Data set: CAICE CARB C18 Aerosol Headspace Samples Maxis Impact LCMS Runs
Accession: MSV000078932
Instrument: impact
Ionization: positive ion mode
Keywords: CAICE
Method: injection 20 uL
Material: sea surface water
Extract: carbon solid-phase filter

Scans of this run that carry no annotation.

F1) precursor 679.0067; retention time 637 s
top, 70-100%:
269.001
high, 30-70%:
186.997
mid, 10-30%:
433.005
low, 0-10%:
104.992 188.001 266.893 270.003 348.893 351.003 434.011 495.263 551.327 607.394 608.393

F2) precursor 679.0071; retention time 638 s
top, 70-100%:
269.000
high, 30-70%:
186.997
mid, 10-30%:
104.991
low, 0-10%:
187.998 270.003 271.002 348.894 351.001 433.005 495.270 551.326 552.330 607.388 608.404 663.457

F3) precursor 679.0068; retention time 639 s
top, 70-100%:
269.000
high, 30-70%:
186.997
mid, 10-30%:
104.992 433.005
low, 0-10%:
188.001 266.891 270.005 351.002 495.267 551.326 607.389 663.450 664.454

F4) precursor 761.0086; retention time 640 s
top, 70-100%:
269.000
high, 30-70%:
186.997
mid, 10-30%:
433.005
low, 0-10%:
104.993 188.004 266.893 270.002 271.000 351.000 362.954 434.007 515.007

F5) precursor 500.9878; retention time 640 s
top, 70-100%:
186.997
high, 30-70%:
104.992
mid, 10-30%:
254.985 269.000
low, 0-10%:
51.942 59.921 105.995 107.004 128.954 136.946 144.939 172.111 172.980 175.038 184.892 188.000 202.106 213.139 246.940 252.973 254.247 261.932 269.785 270.004 337.985 378.906 420.310 499.420

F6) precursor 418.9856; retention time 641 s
top, 70-100%:
104.992 186.997
mid, 10-30%:
172.981 254.987 268.998
low, 0-10%:
48.014 104.892 106.995 126.959 145.027 150.885 164.836 188.003 188.999 189.024 204.104 252.717 257.051 262.983 268.822 270.007 336.993 337.109 340.323 340.664 374.254 395.078 417.255

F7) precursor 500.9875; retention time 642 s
top, 70-100%:
186.998
mid, 10-30%:
104.992 268.999 338.968
low, 0-10%:
77.042 122.110 170.968 172.984 173.998 175.041 184.896 185.219 189.930 232.209 232.967 247.006 248.995 254.985 256.969 262.980 263.977 266.987 269.057 271.794 278.341 292.990 311.774 344.999

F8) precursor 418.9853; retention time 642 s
top, 70-100%:
104.992 186.997
mid, 10-30%:
107.967 169.220 172.983 184.882 188.003 188.028 255.971 256.966 262.982 269.002 274.972 275.003 278.978 298.956 366.897 416.300
low, 0-10%:
180.978 181.005 201.140 232.967 254.987 264.016 267.062 292.990 293.981 365.850

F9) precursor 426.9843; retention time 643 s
top, 70-100%:
262.983
high, 30-70%:
104.992
mid, 10-30%:
180.979 198.990
low, 0-10%:
71.086 106.003 126.965 157.960 161.829 183.940 187.006 188.008 234.961 236.969 246.965 261.000 263.991 264.983 274.980 275.976 331.195 336.912 338.975 339.970 344.985 345.993 347.995 420.976

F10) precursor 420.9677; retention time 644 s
top, 70-100%:
256.965 338.975
high, 30-70%:
104.991 180.973 274.974
mid, 10-30%:
57.050 98.976 186.991 199.004 217.014 222.112 235.099 238.919 246.881 248.956 257.969 262.990 264.998 269.997 292.987 293.980 297.115 310.948 314.962 342.887 361.882 402.252 418.896

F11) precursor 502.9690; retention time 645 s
top, 70-100%:
338.970
high, 30-70%:
180.980 256.967 262.984 356.980
mid, 10-30%:
104.992 175.952 187.000 213.020 236.962 240.989 247.014 274.976 292.982 307.818 330.956 337.953 339.175 339.966 340.984 344.904 344.985 350.682 357.991 358.982 408.831 418.969
low, 0-10%:
188.002

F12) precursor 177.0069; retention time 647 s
top, 70-100%:
98.974
mid, 10-30%:
110.957 116.971 128.942 133.942 134.961 135.000 136.954 142.950 155.976 159.990 160.111
low, 0-10%:
100.954 119.012 120.959 126.969 128.963 144.975 146.083 146.947 152.969 154.952 154.987 157.978 159.091 159.968 173.997 175.135

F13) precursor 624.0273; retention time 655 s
top, 70-100%:
622.029
mid, 10-30%:
540.006
low, 0-10%:
331.951 393.971 455.983 475.994 477.989 541.008 558.018

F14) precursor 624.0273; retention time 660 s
top, 70-100%:
622.029
mid, 10-30%:
540.006
low, 0-10%:
331.956 351.960 393.971 455.989 475.994 477.991 558.018 624.034
